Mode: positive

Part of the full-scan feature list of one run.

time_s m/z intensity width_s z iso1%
162 766.563 2.0e4 2 - -
162 766.361 1.9e4 2 - -
162 947.960 1.9e4 2 - -
162 766.763 1.5e4 2 - -
162 461.011 1.1e4 2 2 49
162 957.946 9.5e3 2 - -
162 766.964 9.4e3 2 - -
162 957.700 8.7e3 2 2 78
162 279.092 8.0e3 18 - -
162 958.195 7.4e3 2 - -
162 766.162 7.4e3 2 1 60
163 461.265 1.2e4 2 - -
163 402.744 9.0e3 2 2 46
163 700.364 6.2e3 2 - -
163 516.311 5.4e4 2 2 54
163 357.191 9.4e3 2 3 60
163 573.304 6.8e3 2 2 52
164 578.803 1.2e4 2 2 65
164 535.282 9.0e3 2 2 50
164 549.281 6.2e3 3 2 57
164 491.932 1.2e4 2 3 60
165 478.238 2.0e4 3 2 61
165 637.313 9.8e3 2 3 95
165 413.883 6.7e3 2 - -
165 478.485 1.8e4 2 - -
165 506.271 6.4e3 4 2 66
165 432.278 5.8e4 2 1 15
165 437.235 5.7e4 2 1 15
165 538.784 3.4e4 2 2 33
165 538.532 2.8e4 2 2 80
165 415.253 1.5e4 2 1 21
165 431.027 9.5e3 3 - -
165 431.429 6.9e3 2 - -
165 717.704 6.3e3 2 3 109
166 599.389 4.3e4 2 1 30
166 300.199 1.7e4 2 2 34
166 378.164 7.6e3 3 1 23
166 688.771 8.0e3 2 2 63
166 433.928 6.2e3 2 - -
166 343.131 8.4e3 2 - -
